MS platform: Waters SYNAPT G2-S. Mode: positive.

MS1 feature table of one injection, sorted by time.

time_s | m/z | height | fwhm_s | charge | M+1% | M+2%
31 | 929.718 | 3.2e3 | 11 | - | - | -
31 | 351.102 | 3.2e3 | 16 | - | - | -
31 | 973.503 | 2.9e3 | 19 | - | - | -
31 | 721.356 | 2.8e3 | 6 | - | - | -
31 | 661.463 | 2.8e3 | 14 | - | - | -
31 | 617.435 | 2.7e3 | 9 | - | - | -
31 | 577.370 | 2.7e3 | 12 | - | - | -
31 | 401.264 | 2.7e3 | 7 | - | - | -
31 | 1076.223 | 2.7e3 | 12 | - | - | -
31 | 737.362 | 2.7e3 | 18 | - | - | -
31 | 445.292 | 2.6e3 | 7 | - | - | -
31 | 523.303 | 2.6e3 | 8 | - | - | -
31 | 693.340 | 2.4e3 | 16 | - | - | -
31 | 1075.223 | 2.4e3 | 12 | - | - | -
31 | 563.202 | 2.4e3 | 8 | - | - | -
31 | 405.224 | 2.3e3 | 9 | - | - | -
31 | 579.348 | 2.1e3 | 14 | - | - | -
31 | 533.342 | 2.1e3 | 5 | - | - | -
31 | 841.425 | 1.9e3 | 17 | - | - | -
32 | 1145.750 | 6.3e3 | 3 | 1 | 93 | -
32 | 779.147 | 6.1e3 | 7 | 1 | 77 | 80
32 | 441.296 | 6.0e3 | 10 | - | - | -
32 | 969.645 | 5.9e3 | 5 | - | - | -
32 | 437.205 | 5.7e3 | 11 | - | - | -
32 | 928.186 | 5.6e3 | 8 | 1 | 92 | 49
32 | 1001.517 | 5.5e3 | 7 | - | - | -
32 | 853.165 | 5.4e3 | 8 | - | - | -
32 | 957.494 | 5.2e3 | 13 | 1 | 58 | -
32 | 1029.666 | 5.0e3 | 4 | - | - | -
32 | 765.382 | 4.9e3 | 6 | - | - | -
32 | 705.503 | 4.8e3 | 6 | - | - | -
32 | 705.130 | 4.2e3 | 6 | - | - | -
32 | 175.988 | 4.2e3 | 15 | - | - | -
32 | 702.412 | 4.1e3 | 10 | - | - | -
32 | 765.502 | 4.1e3 | 13 | - | - | -
32 | 957.676 | 3.9e3 | 19 | - | - | -
32 | 1046.548 | 3.8e3 | 7 | - | - | -
32 | 809.409 | 3.7e3 | 5 | - | - | -
32 | 521.307 | 3.6e3 | 14 | - | - | -
32 | 637.390 | 3.6e3 | 6 | - | - | -
32 | 415.275 | 3.4e3 | 9 | - | - | -
32 | 1061.555 | 3.2e3 | 18 | - | - | -
32 | 613.181 | 3.1e3 | 10 | - | - | -
32 | 430.243 | 2.8e3 | 8 | - | - | -
32 | 229.105 | 2.7e3 | 5 | - | - | -
33 | 312.362 | 6.6e3 | 3 | - | - | -
33 | 787.489 | 4.9e3 | 10 | - | - | -
33 | 301.125 | 4.1e3 | 8 | - | - | -
33 | 693.618 | 3.8e3 | 3 | - | - | -
33 | 612.553 | 3.6e3 | 3 | - | - | -
34 | 303.084 | 5.8e3 | 4 | - | - | -
34 | 747.549 | 5.2e3 | 8 | - | - | -
34 | 287.110 | 4.9e3 | 5 | - | - | -
34 | 300.086 | 4.9e3 | 8 | - | - | -
34 | 429.376 | 3.4e3 | 7 | - | - | -
34 | 189.044 | 3.2e3 | 10 | - | - | -
35 | 867.675 | 4.3e3 | 10 | - | - | -
35 | 489.317 | 2.1e3 | 14 | - | - | -
36 | 302.102 | 5.1e3 | 5 | - | - | -
36 | 249.065 | 4.5e3 | 10 | - | - | -
36 | 259.079 | 3.1e3 | 9 | - | - | -
37 | 745.542 | 2.2e3 | 14 | - | - | -
37 | 691.487 | 2.0e3 | 10 | - | - | -
37 | 929.475 | 2.0e3 | 18 | - | - | -
37 | 237.052 | 1.8e3 | 8 | - | - | -
37 | 252.029 | 1.8e3 | 10 | - | - | -
37 | 649.314 | 1.6e3 | 13 | - | - | -
37 | 461.151 | 1.4e3 | 7 | - | - | -
38 | 389.094 | 5.1e3 | 18 | - | - | -
38 | 719.518 | 2.8e3 | 13 | - | - | -
38 | 233.099 | 2.1e3 | 8 | - | - | -
38 | 734.538 | 1.9e3 | 11 | - | - | -
38 | 885.446 | 1.9e3 | 11 | - | - | -
38 | 695.430 | 1.7e3 | 7 | - | - | -
38 | 707.483 | 1.6e3 | 16 | - | - | -
39 | 815.648 | 5.6e3 | 6 | - | - | -
39 | 349.089 | 4.1e3 | 19 | - | - | -
39 | 189.074 | 3.7e3 | 7 | - | - | -
39 | 970.644 | 1.8e3 | 11 | - | - | -
39 | 731.523 | 1.5e3 | 9 | - | - | -
39 | 782.395 | 1.2e3 | 6 | - | - | -
40 | 275.053 | 3.9e3 | 16 | - | - | -
40 | 262.033 | 3.7e3 | 15 | - | - | -
40 | 305.099 | 3.7e3 | 14 | - | - | -
40 | 391.098 | 3.6e3 | 13 | - | - | -
40 | 289.126 | 3.5e3 | 15 | - | - | -
40 | 393.151 | 3.3e3 | 12 | - | - | -
40 | 336.113 | 3.2e3 | 14 | - | - | -
40 | 705.494 | 2.8e3 | 11 | - | - | -
40 | 528.329 | 2.7e3 | 7 | - | - | -
40 | 333.115 | 2.5e3 | 10 | - | - | -
40 | 1105.586 | 2.4e3 | 7 | - | - | -
40 | 809.532 | 2.3e3 | 11 | - | - | -
40 | 706.502 | 2.1e3 | 9 | - | - | -
40 | 923.207 | 1.8e3 | 18 | - | - | -
40 | 699.405 | 1.8e3 | 9 | - | - | -
40 | 901.688 | 1.8e3 | 6 | - | - | -
40 | 805.066 | 1.4e3 | 21 | - | - | -
40 | 115.037 | 1.4e3 | 6 | - | - | -
40 | 371.105 | 1.4e3 | 17 | - | - | -
